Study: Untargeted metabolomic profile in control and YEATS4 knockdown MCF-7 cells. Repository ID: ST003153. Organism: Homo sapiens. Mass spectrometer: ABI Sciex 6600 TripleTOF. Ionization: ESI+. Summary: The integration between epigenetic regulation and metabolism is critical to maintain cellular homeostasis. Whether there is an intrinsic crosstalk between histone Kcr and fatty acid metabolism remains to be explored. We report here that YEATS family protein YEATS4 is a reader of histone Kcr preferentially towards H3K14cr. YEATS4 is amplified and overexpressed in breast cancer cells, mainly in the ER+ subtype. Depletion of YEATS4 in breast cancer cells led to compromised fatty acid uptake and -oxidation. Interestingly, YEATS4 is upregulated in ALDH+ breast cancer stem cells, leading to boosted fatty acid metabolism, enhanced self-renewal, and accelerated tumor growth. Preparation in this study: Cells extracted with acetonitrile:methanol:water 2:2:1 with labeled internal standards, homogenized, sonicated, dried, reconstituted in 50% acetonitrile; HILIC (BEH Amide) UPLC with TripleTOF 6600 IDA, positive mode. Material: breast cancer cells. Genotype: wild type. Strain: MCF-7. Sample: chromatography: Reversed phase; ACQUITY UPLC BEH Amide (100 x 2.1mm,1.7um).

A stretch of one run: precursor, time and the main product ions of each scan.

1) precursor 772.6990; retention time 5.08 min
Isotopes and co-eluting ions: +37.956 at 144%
mass,Int.
176.8786,28
178.8785,23
370.7623,6
372.7648,9
412.7870,15
414.7824,16
416.7740,9
432.7997,6
452.7150,27
454.7086,15
468.7444,21
470.7578,43
472.7389,9
479.0114,6
508.6934,33
510.7526,18
512.7587,15
514.7592,15
550.6978,100
552.6982,56
554.6956,9
566.7355,12
568.7313,41
570.7440,12
590.6430,9
606.6664,31
612.7358,9
648.6830,18

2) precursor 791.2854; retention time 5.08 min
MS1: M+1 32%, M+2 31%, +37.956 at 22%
mass,Int.
176.8804,9
178.8766,2
625.7803,2
649.2666,3
657.2371,3
659.2310,2
693.3010,65
701.2463,100
713.2471,4
731.2589,5

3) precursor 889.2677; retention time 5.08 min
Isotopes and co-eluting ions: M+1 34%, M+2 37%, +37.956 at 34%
mass,Int.
176.8842,9
178.8804,3
550.7011,3
592.6257,3
594.6459,3
619.6396,3
620.6090,5
625.7803,5
627.7682,3
649.2809,6
657.2191,5
661.6834,3
670.6500,3
693.3010,36
695.1969,3
699.0671,3
701.2499,100
713.2546,13
731.2626,48
739.2156,32
751.2198,8
769.2263,14
799.2141,9
801.2496,3
811.2257,3
829.2249,9

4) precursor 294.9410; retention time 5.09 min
mass,Int.
94.9342,75
96.9329,100
98.9314,50
136.9438,50
176.8825,50
178.8806,75
180.8086,25
189.1823,25
196.9815,21
198.1252,21
200.8206,21
202.1712,21
202.8031,21
205.0831,21
205.7619,21
206.1875,21
208.0016,21
212.0198,21
216.0352,21
219.7506,21
220.1216,21
222.2200,21
226.8359,21
227.8170,21
232.0813,21
234.8449,21
270.2998,25
278.7498,25

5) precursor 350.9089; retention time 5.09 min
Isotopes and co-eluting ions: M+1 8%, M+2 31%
mass,Int.
94.9274,67
100.0416,33
104.1165,33
107.0246,33
108.9289,33
136.9372,33
176.8806,100
194.9335,33
209.0996,33
220.1945,33
224.7453,29
226.8740,29
228.1204,29
231.8244,29
233.1358,29
234.1476,29
240.2034,29
243.1791,29
245.0653,33
246.1048,29
247.0825,29
248.9172,33
250.9212,29
251.8593,29
252.9332,33
254.2626,29
255.7977,29
288.1834,33

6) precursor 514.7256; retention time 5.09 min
mass,Int.
78.0880,3
94.9315,3
115.8955,3
136.9488,3
138.9377,6
160.0904,3
160.9023,3
168.0227,3
176.8806,100
178.8787,30
180.8766,3
210.8836,3
220.9125,6
234.9311,3
236.9365,3
240.1641,3
274.9197,6
314.8022,9
316.8002,12
318.7969,9
318.9249,3
334.8785,6
367.3878,3
370.7519,3
372.7706,9
414.7342,3
416.7544,6
452.7184,15

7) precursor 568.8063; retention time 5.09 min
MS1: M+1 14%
mass,Int.
44.9476,2
81.1147,2
176.8788,100
178.8806,4
196.1480,2
234.9225,2
270.2652,2
274.8591,2
314.8097,4
315.0641,2
316.7977,4
317.7038,2
370.7654,6
372.7679,19
385.8672,2
388.9765,2
414.7799,2
470.7095,4
524.9879,2
527.2670,2
550.6390,2
560.9330,2

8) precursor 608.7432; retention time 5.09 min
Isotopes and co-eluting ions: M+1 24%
mass,Int.
77.0952,7
94.9315,15
96.9301,7
134.0077,7
176.8806,100
178.8749,22
224.1999,7
314.7897,57
333.2577,7
350.7817,7
352.7956,7
370.7762,7
376.1374,6
412.7903,36
422.9167,6
431.6636,6
434.8668,6
452.7334,22
454.7091,36
510.6928,15
539.3301,7
552.6823,15
565.1581,7
574.7605,7
585.7390,7
590.6573,15
592.6468,7
606.0061,7

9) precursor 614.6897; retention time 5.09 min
mass,Int.
94.9356,5
176.8788,100
177.8801,5
178.8806,25
222.8258,5
232.8398,5
234.9332,5
244.9795,5
262.1483,5
274.8778,5
285.2682,5
298.8176,10
314.8546,15
316.7952,10
318.3279,5
318.7994,5
356.8698,10
358.8371,5
370.7681,5
372.7516,10
374.7704,10
396.8181,5
412.7788,15
452.7154,43
454.7151,67
470.7187,10
472.7210,15
508.6749,35

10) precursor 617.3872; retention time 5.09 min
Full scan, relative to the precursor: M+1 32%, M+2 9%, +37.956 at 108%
mass,Int.
48.9930,1
62.0850,1
86.0988,1
96.9329,1
176.8844,3
178.8806,1
219.1385,1
222.8678,1
227.8912,1
253.1859,1
271.0050,1
293.9497,1
298.8273,1
320.8881,1
358.2144,1
370.7735,1
372.7570,1
382.2181,1
452.7214,1
454.7001,1
455.7106,1
470.3254,1
481.3030,1
498.3253,2
555.4080,1
573.3799,1
615.4564,1
617.3824,100

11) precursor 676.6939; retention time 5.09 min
mass,Int.
47.0694,4
53.0006,4
94.9274,4
176.8788,62
178.8824,19
194.8806,4
205.7720,4
286.2827,4
314.8047,4
316.8102,4
326.9865,4
330.7533,4
368.2746,4
370.7870,7
372.7733,7
374.7704,18
376.7863,7
414.7771,11
416.7716,7
452.7124,38
454.7211,62
456.7162,7
470.7522,14
472.7577,11
508.6876,100
510.6928,28
552.6888,20
554.6929,7

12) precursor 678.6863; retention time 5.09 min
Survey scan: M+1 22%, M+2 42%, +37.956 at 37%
mass,Int.
48.9664,4
61.9146,4
87.0350,4
94.9315,4
176.8825,18
178.8843,9
180.8559,4
263.3214,4
314.7847,4
318.7994,9
318.9776,4
338.8171,4
372.7869,4
374.7704,4
376.7918,9
412.7589,4
416.7228,4
452.7274,13
454.7061,32
456.7072,22
458.7006,4
472.7119,4
508.6907,18
509.6738,4
510.6833,100
512.6988,9
552.6855,9
554.6962,9

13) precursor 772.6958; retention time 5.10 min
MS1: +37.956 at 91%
mass,Int.
112.9835,4
170.8582,4
176.8825,20
178.8843,4
238.2926,4
254.1103,4
255.2204,4
271.7204,4
284.7320,4
370.7735,11
414.7799,15
452.7274,19
454.7091,15
468.7419,11
470.7461,32
472.7485,8
508.6971,19
510.7023,8
512.7624,8
514.7565,19
550.6984,100
552.7054,32
566.7261,11
568.7219,44
570.7077,8
606.6705,40
648.6873,27
650.6826,11

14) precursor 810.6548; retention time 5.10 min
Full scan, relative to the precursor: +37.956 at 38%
mass,Int.
176.8825,21
178.8843,11
225.9267,5
310.7905,5
314.8271,5
370.7573,5
393.1340,5
395.1597,5
418.8916,5
426.2614,5
430.7648,5
454.7121,16
494.7834,11
508.6876,69
510.6928,11
546.6756,11
550.6885,27
552.6888,59
554.7922,11
568.7353,11
570.7346,21
590.6299,27
594.6362,11
606.6602,100
608.6765,11
650.6574,29
688.5880,21
704.6489,21

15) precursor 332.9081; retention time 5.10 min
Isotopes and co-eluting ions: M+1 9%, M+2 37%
mass,Int.
136.9455,100
176.8806,6
178.8824,10

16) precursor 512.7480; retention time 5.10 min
mass,Int.
96.8734,7
136.9455,60
148.8883,7
165.0954,14
176.8844,100
178.8787,29
234.9160,7
270.8408,7
278.8883,7
314.8022,36
316.8227,14
317.7389,7
352.2968,6
353.8866,6
354.2516,6
354.9264,6
357.2070,6
357.9378,6
359.2259,6
360.9219,6
362.9727,7
370.7735,21
388.8268,7
405.1536,7
414.7542,36
456.7072,7
485.2236,7
501.9144,7

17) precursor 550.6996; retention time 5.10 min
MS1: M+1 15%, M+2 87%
mass,Int.
48.0571,5
95.1274,5
132.9652,5
136.9504,5
176.8844,100
178.8918,9
264.2504,5
294.9432,5
314.8022,30
341.7466,4
343.2838,5
344.8479,4
346.8106,4
349.0992,4
349.9662,4
354.7940,9
370.7600,9
371.7863,5
382.9575,5
388.7409,5
390.8413,5
393.4546,4
400.0750,4
403.4722,4
415.6935,5
451.1827,5
452.7035,18
542.5399,5

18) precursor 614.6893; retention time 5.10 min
mass,Int.
176.8862,80
178.8806,40
245.0917,20
276.8946,20
292.8688,20
314.8670,20
316.7927,20
318.7969,20
320.9082,20
342.3704,20
358.0841,40
358.8238,40
359.0714,20
370.7762,20
374.7704,20
392.8332,20
396.8181,40
416.7400,20
418.8456,20
428.7894,20
446.6953,60
452.7184,100
454.7151,100
472.7302,40
485.5239,20
508.6812,100
510.7944,20
552.6690,40

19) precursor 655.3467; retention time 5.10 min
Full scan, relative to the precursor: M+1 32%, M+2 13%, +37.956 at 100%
mass,Int.
176.8825,11
178.8806,3
229.9431,2
237.2416,2
258.2423,2
307.7161,2
325.7246,2
358.8238,2
396.7957,2
422.8502,2
448.8008,2
454.7241,2
455.0089,3
456.0677,1
456.8123,1
458.7879,2
461.3562,1
463.4746,1
480.6589,2
510.9088,2
536.2763,3
593.2867,2
611.3179,6
637.3370,3
638.3344,2
646.6022,2
653.3201,3
655.3513,100

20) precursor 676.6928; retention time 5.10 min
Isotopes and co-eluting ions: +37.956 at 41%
mass,Int.
57.0394,4
94.9342,4
176.8788,55
178.8824,16
224.8253,4
314.7872,4
316.7977,8
318.7944,4
370.7546,8
372.7652,12
374.7622,8
376.7782,4
401.2283,4
411.6945,4
418.7794,4
433.2827,4
451.4126,4
452.7274,33
453.7237,4
454.7211,63
456.7162,8
470.7492,8
472.7546,8
508.6781,100
510.6896,24
552.6988,29
612.4268,8
655.3369,39

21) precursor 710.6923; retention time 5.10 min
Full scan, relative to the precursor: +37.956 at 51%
mass,Int.
41.0090,10
73.9009,10
96.9260,10
125.1274,10
176.8862,41
178.8787,20
309.7632,10
314.8022,10
334.0586,10
356.8538,10
370.7762,10
372.7842,20
412.7760,10
414.7885,10
416.7372,20
416.8864,20
432.8528,10
440.6594,10
444.7104,20
452.7184,100
470.7522,31
512.7306,20
514.7405,20
526.6540,20
526.7830,20
550.7050,77
552.6954,20
568.6884,20

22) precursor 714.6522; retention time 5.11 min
mass,Int.
158.9916,9
176.8806,83
178.8881,9
276.8315,9
298.8152,9
354.7834,9
391.0914,9
396.7985,28
398.7914,19
412.7817,9
435.4532,9
452.7752,19
454.7031,19
456.7252,9
470.7400,9
472.7577,9
474.8287,9
494.7740,9
508.7003,9
510.6896,58
512.6924,9
524.7722,19
528.7589,28
546.6395,9
550.3654,9
554.6862,28
590.6265,100
608.6591,19

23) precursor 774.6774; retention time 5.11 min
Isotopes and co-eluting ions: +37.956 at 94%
mass,Int.
46.9365,5
176.8769,34
178.8712,5
224.0085,5
229.2851,5
297.9558,5
416.7601,5
452.7154,32
454.7211,11
470.7431,16
472.7485,5
474.7368,5
508.0570,5
508.6812,57
510.6769,35
514.7533,5
515.9944,5
516.7353,5
528.7363,5
550.6885,22
552.6921,61
554.7094,11
568.7118,11
570.7010,16
590.6334,50
606.6636,100
608.6556,32
650.6754,16

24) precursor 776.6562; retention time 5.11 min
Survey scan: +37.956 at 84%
mass,Int.
84.1203,4
136.9948,4
138.9261,4
176.8806,19
178.8806,7
258.2604,4
321.7244,4
372.8249,4
403.9466,4
431.3162,4
452.7244,4
454.7211,7
508.7034,11
510.6864,23
512.6829,7
552.7153,11
554.6995,19
556.6839,7
572.7239,7
590.6299,100
591.6277,7
592.1371,7
592.6434,25
599.6262,7
601.6445,7
606.6498,7
608.6556,54
610.6683,15

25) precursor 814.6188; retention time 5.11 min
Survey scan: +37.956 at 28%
mass,Int.
130.9215,23
176.8844,57
358.7146,11
454.7271,23
496.7986,11
507.7656,11
510.6896,23
512.6733,11
512.7878,11
514.2975,11
534.7023,11
542.1341,11
548.0105,11
550.7545,23
552.7054,11
554.6929,23
584.6307,34
586.6270,23
590.6197,46
592.6365,100
608.6833,23
610.6474,34
632.6942,34
646.6057,90
648.6085,46
654.6894,23
690.6067,57
714.5659,23

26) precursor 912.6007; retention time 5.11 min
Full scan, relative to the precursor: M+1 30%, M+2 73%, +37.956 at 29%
mass,Int.
144.0850,20
176.8825,80
335.3905,20
356.7954,20
446.1341,40
534.7186,20
552.6790,20
590.6231,20
592.6570,40
594.7425,20
608.6765,20
610.6648,20
620.5782,20
632.6871,20
646.6129,40
648.6014,20
648.7266,20
650.7148,20
664.6590,40
666.6786,40
690.5956,60
706.6462,60
708.6500,60
728.5411,60
744.5908,100
746.5901,60
788.6066,60
806.6259,40

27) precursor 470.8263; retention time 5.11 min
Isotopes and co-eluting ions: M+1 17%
mass,Int.
173.8543,10
176.8767,100
178.8822,21
193.9319,10
244.7417,10
287.2295,9
294.7160,9
296.9229,9
297.1070,9
297.2160,9
299.0262,9
299.1380,9
301.2028,9
308.1695,9
308.9422,9
310.8546,9
314.3731,10
314.7968,10
315.6926,10
316.8048,21
321.6812,9
322.0190,9
322.3571,9
323.3646,9
325.0930,9
328.3165,10
355.8479,10
437.7108,10

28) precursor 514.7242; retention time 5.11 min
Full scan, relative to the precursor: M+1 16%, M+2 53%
mass,Int.
84.0661,4
176.8842,100
177.8837,4
178.8785,18
220.9310,4
301.3125,4
310.3171,4
314.7918,18
315.8924,4
316.7898,13
318.9044,18
319.1755,4
326.1505,4
329.0758,4
330.3262,4
331.3436,4
332.3727,4
332.7802,4
333.3599,4
334.3716,4
334.8730,9
337.0393,4
370.7650,4
372.7675,13
390.7242,4
414.7480,9
416.7596,9
452.7179,22

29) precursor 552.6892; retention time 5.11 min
mass,Int.
46.9990,20
61.9488,17
64.0143,17
149.1695,20
176.8879,100
178.8822,40
314.7968,20
316.7848,20
369.9779,17
371.8048,17
372.7702,17
373.3565,17
373.7123,17
375.1645,40
376.8923,17
377.0233,17
377.4627,17
378.3998,17
379.8556,17
380.9932,17
382.3165,17
384.8405,17
385.9275,17
392.8912,17
431.0706,20
452.7179,80
454.7206,60
458.4924,20

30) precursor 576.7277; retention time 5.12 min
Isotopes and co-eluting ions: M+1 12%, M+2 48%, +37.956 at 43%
mass,Int.
53.9811,4
57.0531,4
64.0064,4
149.1747,4
176.8767,79
178.8766,22
180.8708,4
242.2724,4
314.8018,13
316.7973,17
318.7990,4
336.7943,9
339.1764,4
370.7758,22
371.8644,4
372.7620,38
374.7563,9
374.8760,9
385.8695,4
405.7191,4
414.7680,4
416.7510,4
416.8715,4
436.7205,4
452.7149,100
454.7146,13
457.6802,4
470.7578,9

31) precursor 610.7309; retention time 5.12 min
mass,Int.
85.0716,12
136.9338,12
141.0360,12
176.8804,46
178.8841,23
180.8764,23
210.8527,12
281.0608,12
304.8773,12
314.8093,23
316.8148,35
332.3445,12
355.0795,23
356.0839,12
370.7623,100
372.7376,12
376.7259,12
388.7293,23
412.7869,35
414.7508,58
416.1286,12
426.8036,12
432.1538,12
444.4669,12
450.8688,12
452.7149,23
454.7115,12
468.7444,35

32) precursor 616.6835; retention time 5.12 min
mass,Int.
94.9355,19
96.9162,19
98.9425,19
168.1446,19
176.8804,94
298.8221,38
314.8567,19
316.7948,19
346.0699,19
354.7989,19
370.7596,19
371.9105,19
376.8104,19
386.3832,19
396.8204,38
398.7853,19
412.8412,38
417.4054,19
431.9230,16
433.2003,16
438.5109,16
441.0012,16
448.6841,19
452.7388,19
454.7086,100
456.7216,56
510.6668,38
593.4059,19

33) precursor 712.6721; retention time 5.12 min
mass,Int.
80.1165,9
113.0431,9
113.9159,9
176.8804,35
178.8747,18
216.8826,9
276.2562,9
308.9200,9
370.7677,18
372.7647,9
374.8570,18
396.8176,9
412.8297,9
414.7852,9
416.8801,9
418.8681,9
452.7328,18
454.7146,35
456.8148,18
470.7578,18
472.7113,18
508.6743,100
516.7443,18
526.7501,35
550.7010,18
552.7080,26
570.7070,18
606.6698,18

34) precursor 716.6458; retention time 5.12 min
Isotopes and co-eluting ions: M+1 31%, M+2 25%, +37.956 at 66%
mass,Int.
176.8804,75
178.8804,25
258.0749,25
321.2704,25
354.7830,25
366.9592,25
396.8036,50
398.8077,25
414.8224,25
438.7758,25
452.7597,75
454.7146,50
456.6886,25
465.1184,25
499.4987,25
510.6922,50
512.6823,50
530.6505,50
530.7670,25
531.4439,25
532.6141,25
534.7147,25
550.7505,25
551.7469,25
553.2401,25
554.6889,25
556.6468,25
592.6495,100

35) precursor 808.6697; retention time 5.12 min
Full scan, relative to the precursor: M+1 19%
mass,Int.
160.9752,17
176.8823,69
178.8804,35
245.7695,17
345.8163,17
397.7307,17
416.8715,17
452.7179,52
470.0567,17
470.7334,52
508.6870,17
512.7554,17
514.7081,17
514.8611,17
550.6878,86
566.7221,17
568.7480,35
573.9548,17
580.3698,17
590.6259,17
591.6236,100
592.6153,69
593.6421,35
600.6342,52
602.6301,35
606.6698,35
648.6865,69
666.6887,35

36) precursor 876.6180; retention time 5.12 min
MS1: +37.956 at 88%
mass,Int.
176.8804,31
178.8916,6
256.3057,6
421.3627,6
462.2224,6
499.6746,6
512.6727,6
583.6483,6
590.6327,12
591.6544,6
592.6324,31
598.3115,6
606.6560,6
608.6653,6
610.6641,6
610.7995,6
620.6089,6
641.5973,6
646.5978,100
648.5970,39
650.6244,12
659.5954,19
660.6064,12
670.6135,12
688.6204,12
690.6059,57
692.6128,25
708.6193,12

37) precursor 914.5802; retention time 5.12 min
mass,Int.
68.0033,18
71.8923,18
106.8734,18
170.1533,18
176.8879,36
178.8785,18
196.9773,36
204.8836,18
339.1557,18
536.7151,18
596.7587,18
610.6467,18
632.6227,18
634.6816,18
646.6050,18
648.5934,36
650.5599,18
688.6757,36
692.6053,72
708.6230,36
719.6456,36
728.5516,100
730.5521,54
730.6660,36
732.6922,36
746.5969,90
748.5950,36
790.6118,36

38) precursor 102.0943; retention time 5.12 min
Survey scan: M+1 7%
mass,Int.
41.0405,4
42.0396,8
43.0562,13
44.0504,4
45.9557,4
47.0501,4
48.9152,4
49.9547,4
51.0674,4
55.0593,4
56.0533,4
56.9672,4
57.8948,4
58.0671,100
59.0749,13
59.9520,4
61.0308,4
61.9477,4
69.9231,4
72.0461,13
73.9057,4
74.0132,4
75.9077,4
77.0680,4
80.9337,4
82.0794,4
87.0716,13
102.0957,4

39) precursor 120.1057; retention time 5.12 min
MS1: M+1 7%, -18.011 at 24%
mass,Int.
42.0332,2
43.0175,15
44.0504,6
45.0579,2
58.0660,100
59.0749,51
60.0826,7
61.0308,3
102.0943,82
120.1057,5

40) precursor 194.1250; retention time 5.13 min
mass,Int.
42.0350,13
58.0650,27
59.0738,7
60.0445,6
62.0373,6
64.9725,6
70.8818,6
74.0096,6
76.9188,6
102.0915,27
107.0536,27
109.9211,7
126.1654,6
135.0475,100
137.1756,6
138.9839,6
139.9482,6
141.8332,6
142.8308,6
143.8858,6
148.0422,6
149.8707,6
150.1202,6
150.9980,7
152.0099,6
154.8474,6
157.1996,6
159.0729,6

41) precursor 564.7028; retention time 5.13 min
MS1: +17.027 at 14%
mass,Int.
54.0668,50
131.0163,50
166.9004,50
176.8804,100
178.8860,50
226.8949,50
338.3926,43
339.2230,43
341.8293,43
342.8044,43
345.0432,43
345.1972,43
349.2012,43
350.2893,43
351.2526,43
357.8124,43
367.2285,43
371.1006,43
371.7642,43
372.9601,43
389.0287,50
403.4040,43
404.6922,43
481.8021,50
497.3839,50
498.7043,50
502.8746,50
505.7466,50

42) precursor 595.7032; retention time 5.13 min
mass,Int.
59.9955,25
94.9341,25
134.1279,25
176.8823,75
178.8766,100
193.1440,25
254.2422,25
278.7519,50
350.2893,25
353.2546,25
376.9005,25
390.8547,25
426.7804,25
428.8122,21
429.8110,25
431.4646,21
435.1037,21
435.7372,21
436.5296,21
437.9754,21
439.1173,21
440.3286,21
443.8716,21
444.1558,21
452.6880,25
462.0230,25
474.0047,25
564.6630,25

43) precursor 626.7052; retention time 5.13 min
mass,Int.
67.9708,33
71.9149,33
133.1369,33
176.8785,100
178.8841,33
210.0352,33
228.1647,33
251.9951,33
252.7184,33
257.1704,33
270.7503,33
283.7744,33
332.8033,67
334.3254,33
338.3151,33
370.8867,33
389.3225,29
390.0272,29
430.7876,67
440.7445,100
449.4137,33
452.6969,33
457.7314,29
459.8294,29
484.8640,33
578.4753,33
610.7856,33
620.7875,33

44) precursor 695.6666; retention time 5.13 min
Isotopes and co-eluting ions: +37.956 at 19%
mass,Int.
142.0710,33
176.8804,100
178.8822,33
219.9649,33
244.0518,33
317.9389,33
332.7931,33
417.1671,29
417.8936,29
424.2032,29
425.0373,29
426.0636,29
457.4457,29
496.2907,29
497.1082,29
498.9649,29
499.7374,29
500.8470,29
501.3882,29
502.6540,29
505.1557,29
506.1860,29
507.4294,29
527.8086,33
607.3658,33
629.7521,33
651.2554,33
685.7578,33

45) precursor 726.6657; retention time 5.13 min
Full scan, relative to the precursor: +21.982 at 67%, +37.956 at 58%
mass,Int.
141.0310,25
157.1714,25
176.8823,100
178.8710,50
247.2700,25
269.7591,25
345.3461,25
346.3837,25
349.0200,25
375.0148,25
376.8268,25
423.7200,25
426.3479,25
432.8786,25
496.7040,100
508.6775,21
509.9398,21
510.1080,21
513.9814,21
514.9791,21
515.9172,21
516.3865,21
529.3143,25
530.8285,25
551.6644,25
605.5315,25
664.7053,25
679.9407,25

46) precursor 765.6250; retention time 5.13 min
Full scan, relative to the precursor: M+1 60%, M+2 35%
mass,Int.
56.8940,33
58.9777,33
94.9273,33
176.8842,100
219.0509,33
234.1129,33
294.9429,33
334.6981,33
421.3857,33
429.2605,67
467.7499,33
481.2778,33
526.7565,29
528.7679,33
532.0499,29
532.2120,29
533.4123,29
534.2338,29
534.6367,33
535.7974,29
537.2655,29
538.4813,29
539.4307,29
539.8812,29
540.8318,29
582.6099,33
589.0831,33
592.6187,33

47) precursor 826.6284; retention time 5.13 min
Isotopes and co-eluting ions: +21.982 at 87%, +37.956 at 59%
mass,Int.
87.0480,50
94.9300,50
176.8842,100
178.8710,50
181.1544,50
189.0797,50
228.0140,50
274.8495,50
303.8598,100
314.7495,50
381.8852,50
444.3039,50
472.7907,50
492.2071,50
494.9328,50
510.7621,50
570.7305,50
576.6583,100
578.6613,50
587.6241,100
590.6293,50
591.6441,100
592.6290,50
593.6558,50
610.6189,50
618.6044,50
619.6010,50
624.7541,50

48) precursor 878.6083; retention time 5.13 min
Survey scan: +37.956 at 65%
mass,Int.
68.9756,14
176.8785,28
178.8747,28
254.1906,14
492.2726,14
505.2410,14
507.9740,14
520.7037,28
591.6270,14
592.5777,14
594.6150,14
596.6249,14
604.1456,14
610.6884,28
611.6264,14
631.6333,14
646.5585,14
648.6077,100
650.5921,42
656.6607,14
660.1730,28
661.6002,14
662.5837,28
670.6135,14
671.5820,14
672.5911,14
690.5911,14
692.6202,42

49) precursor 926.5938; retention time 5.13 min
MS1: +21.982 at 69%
mass,Int.
176.8804,100
191.0579,25
205.0325,25
210.1961,25
217.9249,25
235.9616,25
249.9690,25
274.7004,25
286.1944,25
379.7652,25
389.9578,25
455.8210,25
498.2306,25
512.7268,25
541.8095,25
548.5002,25
588.7864,25
608.7242,25
614.0200,25
616.7463,25
626.7545,25
634.6249,50
644.4376,25
648.5934,25
664.7126,50
708.6866,50
870.4741,50
878.4700,50

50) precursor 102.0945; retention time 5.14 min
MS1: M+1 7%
mass,Int.
41.0424,10
42.0351,10
43.0581,10
43.9554,4
46.0034,4
49.9072,4
58.0662,100
59.0761,25
59.9913,4
60.9958,5
62.0087,4
63.0734,4
64.9443,4
69.0844,4
71.0702,4
72.0498,5
74.0110,4
76.9966,4
78.0881,4
81.1034,4
85.0640,4
85.9712,4
87.1033,4
91.9431,4
95.9393,4
97.8887,4
100.1022,4

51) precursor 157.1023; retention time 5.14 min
mass,Int.
42.0388,20
43.0563,20
45.0089,17
53.8945,20
54.9927,20
56.9684,17
58.0640,17
60.9366,17
66.0007,17
67.9235,17
68.9804,17
70.0679,100
71.0240,17
71.9568,20
72.0796,17
74.0376,17
81.0440,20
82.0542,80
83.0668,60
84.0715,17
84.9642,17
87.0548,17
92.0738,17
98.9818,20
103.9805,20
111.0574,80
116.0697,20
129.9635,20
